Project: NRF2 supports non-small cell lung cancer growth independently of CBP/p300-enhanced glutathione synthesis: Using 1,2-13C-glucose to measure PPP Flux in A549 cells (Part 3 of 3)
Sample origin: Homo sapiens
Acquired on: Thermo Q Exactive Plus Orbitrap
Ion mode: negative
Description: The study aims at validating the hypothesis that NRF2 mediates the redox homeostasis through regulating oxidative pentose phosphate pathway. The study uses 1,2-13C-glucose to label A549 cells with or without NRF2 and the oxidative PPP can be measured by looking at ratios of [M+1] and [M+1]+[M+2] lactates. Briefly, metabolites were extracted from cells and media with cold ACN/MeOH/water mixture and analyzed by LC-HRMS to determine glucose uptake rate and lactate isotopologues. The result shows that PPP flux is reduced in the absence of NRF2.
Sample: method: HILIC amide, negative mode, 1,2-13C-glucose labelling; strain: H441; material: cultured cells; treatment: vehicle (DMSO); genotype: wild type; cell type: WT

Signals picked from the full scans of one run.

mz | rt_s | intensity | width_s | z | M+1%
121.028 | 9 | 8.5e5 | 11 | - | -
72.008 | 9 | 4.2e5 | 9 | - | -
96.008 | 9 | 3.8e5 | 7 | - | -
83.024 | 9 | 6.4e5 | 11 | - | -
106.040 | 9 | 4.8e5 | 11 | - | -
112.998 | 9 | 4.0e5 | 5 | - | -
112.014 | 9 | 4.0e5 | 6 | - | -
75.008 | 9 | 3.7e5 | 8 | - | -
88.003 | 9 | 3.3e5 | 2 | - | -
98.024 | 9 | 2.2e6 | 2 | - | -
127.000 | 9 | 9.8e5 | 5 | - | -
257.939 | 9 | 7.2e5 | 2 | - | -
117.928 | 9 | 6.4e5 | 41 | - | -
156.990 | 9 | 5.5e5 | 58 | - | -
95.024 | 9 | 5.2e5 | 6 | - | -
194.905 | 9 | 1.2e6 | 40 | - | -
337.906 | 9 | 9.7e5 | 7 | - | -
132.867 | 9 | 3.3e5 | 3 | - | -
339.904 | 10 | 4.5e5 | 5 | - | -
109.040 | 10 | 3.5e5 | 17 | - | -
73.028 | 10 | 1.1e6 | 6 | - | -
119.016 | 10 | 8.0e5 | 2 | - | -
86.024 | 10 | 3.9e5 | 10 | - | -
249.099 | 10 | 3.5e5 | 5 | - | -
87.044 | 10 | 8.6e5 | 15 | - | -
101.060 | 10 | 9.4e5 | 16 | - | -
99.019 | 10 | 3.5e5 | 14 | - | -
143.107 | 11 | 6.6e5 | 60 | - | -
135.970 | 11 | 8.0e5 | 4 | - | -
65.013 | 12 | 1.3e6 | 4 | - | -
129.091 | 12 | 7.2e5 | 4 | - | -
61.017 | 12 | 4.8e6 | 1 | - | -
165.019 | 12 | 7.7e5 | 41 | - | -
82.953 | 13 | 9.3e5 | 10 | - | -
115.039 | 13 | 4.7e5 | 11 | 1 | 10
134.046 | 13 | 2.2e6 | 59 | - | -
69.008 | 13 | 5.6e5 | 13 | - | -
185.154 | 13 | 3.8e5 | 59 | - | -
248.846 | 14 | 3.6e5 | 7 | - | -
179.037 | 14 | 3.4e5 | 51 | - | -
61.017 | 14 | 4.7e6 | 1 | - | -
112.050 | 14 | 5.2e5 | 41 | - | -
135.970 | 15 | 8.1e5 | 7 | - | -
116.933 | 15 | 4.4e5 | 6 | - | -
113.034 | 15 | 3.3e5 | 45 | - | -
158.911 | 16 | 2.1e6 | 41 | - | -
249.100 | 17 | 3.6e5 | 7 | - | -
127.001 | 19 | 7.8e5 | 1 | - | -
127.000 | 19 | 8.5e5 | 4 | - | -
121.028 | 20 | 4.6e5 | 3 | - | -
84.950 | 20 | 4.0e5 | 40 | - | -
115.039 | 20 | 4.2e5 | 42 | - | -
248.846 | 20 | 3.5e5 | 7 | - | -
82.953 | 21 | 9.2e5 | 9 | - | -
116.933 | 21 | 3.8e5 | 9 | - | -
172.957 | 22 | 9.2e5 | 39 | - | -
61.017 | 22 | 5.0e6 | 2 | - | -
127.000 | 23 | 8.8e5 | 3 | 1 | 8
115.003 | 23 | 3.4e5 | 40 | - | -
248.984 | 23 | 5.0e5 | 41 | - | -
119.034 | 24 | 3.8e5 | 17 | - | -
127.000 | 24 | 9.5e5 | 4 | - | -
249.100 | 24 | 3.6e5 | 8 | - | -
65.013 | 25 | 2.8e6 | 14 | - | -
160.911 | 25 | 1.9e6 | 41 | - | -
119.016 | 26 | 8.3e5 | 21 | - | -
119.946 | 27 | 5.1e5 | 25 | - | -
119.034 | 27 | 3.6e5 | 2 | - | -
401.078 | 28 | 9.9e5 | 40 | - | -
135.970 | 28 | 8.2e5 | 6 | - | -
248.847 | 28 | 3.6e5 | 10 | - | -
119.034 | 29 | 3.4e5 | 2 | - | -
127.000 | 30 | 8.4e5 | 2 | - | -
65.013 | 30 | 2.5e6 | 3 | - | -
127.000 | 31 | 9.6e5 | 2 | - | -
135.970 | 31 | 9.1e5 | 2 | - | -
232.925 | 31 | 4.1e5 | 38 | - | -
119.016 | 32 | 7.7e5 | 2 | - | -
208.934 | 32 | 6.0e5 | 39 | - | -
155.001 | 32 | 2.0e6 | 43 | - | -
82.953 | 32 | 8.8e5 | 5 | - | -
121.028 | 32 | 5.3e5 | 16 | - | -
65.013 | 33 | 2.2e6 | 2 | - | -
82.953 | 34 | 9.7e5 | 4 | - | -
127.000 | 34 | 9.6e5 | 5 | - | -
119.016 | 34 | 8.0e5 | 4 | - | -
249.101 | 34 | 3.5e5 | 9 | - | -
61.017 | 34 | 5.0e6 | 4 | - | -
347.044 | 35 | 4.5e5 | 33 | 1 | 16
119.034 | 35 | 4.2e5 | 10 | - | -
123.055 | 35 | 3.8e5 | 62 | - | -
65.013 | 36 | 2.5e6 | 3 | - | -
119.946 | 37 | 5.1e5 | 12 | - | -
248.847 | 37 | 3.5e5 | 6 | - | -
61.017 | 38 | 4.6e6 | 2 | - | -
65.013 | 38 | 2.4e6 | 3 | - | -
119.016 | 39 | 8.0e5 | 6 | - | -
127.000 | 39 | 1.0e6 | 4 | 1 | 6
248.960 | 39 | 5.3e5 | 170 | - | -
249.100 | 40 | 3.7e5 | 10 | - | -
179.055 | 40 | 3.4e5 | 52 | - | -
82.953 | 41 | 9.0e5 | 10 | - | -
135.970 | 41 | 8.7e5 | 7 | - | -
305.082 | 41 | 7.2e5 | 3 | 1 | 21
65.013 | 42 | 2.3e6 | 3 | - | -
116.933 | 42 | 3.6e5 | 16 | - | -
127.000 | 42 | 1.0e6 | 4 | - | -
248.987 | 42 | 5.2e5 | 61 | - | -
65.013 | 43 | 1.9e6 | 2 | - | -
121.028 | 44 | 7.3e5 | 7 | 1 | 11
213.055 | 44 | 5.8e5 | 3 | 1 | 15
65.013 | 45 | 2.2e6 | 1 | - | -
65.013 | 47 | 1.9e6 | 3 | - | -
127.000 | 47 | 9.6e5 | 1 | - | -
248.846 | 47 | 3.4e5 | 6 | - | -
61.017 | 48 | 5.0e6 | 2 | - | -
473.283 | 49 | 3.3e5 | 3 | - | -
570.261 | 49 | 7.6e5 | 4 | 1 | 34
98.948 | 49 | 3.3e5 | 3 | - | -
567.286 | 50 | 4.2e5 | 4 | 1 | 37
485.632 | 50 | 3.2e5 | 2 | 1 | 30
339.200 | 50 | 8.8e5 | 3 | 1 | 26
293.180 | 50 | 6.3e5 | 3 | 1 | 14
112.050 | 50 | 4.0e5 | 22 | - | -
265.148 | 51 | 2.0e6 | 3 | 1 | 14
253.083 | 51 | 9.2e5 | 4 | - | -
61.987 | 51 | 3.6e6 | 2 | - | -
311.169 | 51 | 2.8e6 | 3 | 1 | 18
325.184 | 51 | 2.6e6 | 3 | 1 | 21
65.013 | 51 | 2.4e6 | 5 | - | -
297.153 | 52 | 1.6e6 | 3 | 1 | 18
87.002 | 52 | 1.2e6 | 4 | - | -
93.008 | 52 | 3.8e5 | 3 | - | -
61.017 | 52 | 4.8e6 | 1 | - | -
212.979 | 52 | 2.8e6 | 58 | - | -
155.001 | 53 | 1.7e6 | 2 | - | -
187.006 | 53 | 4.2e5 | 3 | - | -
209.085 | 53 | 4.0e5 | 3 | - | -
194.905 | 53 | 6.2e5 | 4 | - | -
347.044 | 53 | 3.8e5 | 5 | - | -
182.009 | 54 | 2.0e6 | 3 | 1 | 7
172.991 | 54 | 6.8e5 | 4 | - | -
146.965 | 54 | 3.4e6 | 7 | - | -
155.001 | 54 | 1.8e6 | 1 | - | -
215.002 | 54 | 4.6e5 | 3 | - | -
251.096 | 54 | 4.2e5 | 4 | - | -
208.934 | 54 | 3.5e5 | 5 | - | -
92.995 | 55 | 5.3e5 | 4 | - | -
162.902 | 55 | 1.0e6 | 4 | - | -
144.991 | 55 | 4.9e5 | 4 | - | -
116.933 | 56 | 3.7e6 | 1 | - | -
213.963 | 56 | 5.8e5 | 3 | - | -
164.899 | 56 | 6.7e5 | 4 | - | -
316.908 | 56 | 6.3e5 | 4 | - | -
146.907 | 56 | 3.0e6 | 3 | - | -
148.906 | 56 | 1.3e6 | 3 | - | -
318.905 | 56 | 9.0e5 | 4 | 1 | 8
123.901 | 56 | 2.6e6 | 1 | - | -
126.904 | 57 | 2.6e6 | 1 | - | -
155.001 | 57 | 1.7e6 | 3 | - | -
237.839 | 57 | 5.4e5 | 4 | - | -
249.153 | 57 | 4.0e5 | 4 | 1 | 14
141.016 | 57 | 4.7e6 | 1 | - | -
235.841 | 57 | 5.9e5 | 4 | - | -
89.940 | 57 | 5.8e5 | 11 | - | -
269.131 | 57 | 5.7e5 | 3 | 1 | 19
129.091 | 57 | 5.5e5 | 35 | - | -
125.899 | 57 | 1.2e6 | 2 | - | -
437.241 | 57 | 9.8e5 | 3 | 1 | 27
301.768 | 57 | 7.0e5 | 3 | - | -
68.995 | 57 | 6.7e5 | 4 | - | -
410.222 | 57 | 6.1e5 | 2 | 1 | 32
281.249 | 57 | 4.6e5 | 16 | 1 | 31
223.798 | 57 | 4.1e5 | 3 | - | -
116.928 | 58 | 3.1e6 | 8 | 1 | 5
214.832 | 58 | 2.9e6 | 4 | - | -
212.834 | 58 | 2.6e6 | 4 | 1 | 3
420.251 | 58 | 1.5e6 | 3 | 1 | 22
158.060 | 58 | 1.0e6 | 2 | - | -
125.096 | 58 | 6.2e5 | 3 | - | -
488.238 | 58 | 3.6e5 | 3 | 1 | 35
308.767 | 58 | 3.3e5 | 3 | - | -
126.904 | 58 | 3.6e6 | 2 | - | -
434.266 | 58 | 3.1e6 | 3 | 1 | 25
304.771 | 58 | 1.7e6 | 3 | - | -
103.955 | 58 | 1.3e6 | 7 | - | -
303.766 | 58 | 1.3e6 | 3 | - | -
149.944 | 58 | 1.2e6 | 7 | - | -
216.830 | 58 | 1.1e6 | 4 | - | -
305.763 | 58 | 7.1e5 | 3 | - | -
241.217 | 58 | 5.3e5 | 3 | - | -
214.144 | 58 | 4.4e5 | 3 | - | -
269.249 | 58 | 3.8e5 | 60 | - | -
240.058 | 58 | 2.2e6 | 3 | 1 | 10
306.769 | 58 | 1.5e6 | 3 | - | -
224.027 | 58 | 8.4e5 | 3 | - | -
103.002 | 58 | 3.3e5 | 3 | - | -
61.017 | 58 | 4.7e6 | 1 | - | -
215.837 | 58 | 2.4e6 | 4 | - | -
217.836 | 58 | 1.1e6 | 4 | - | -
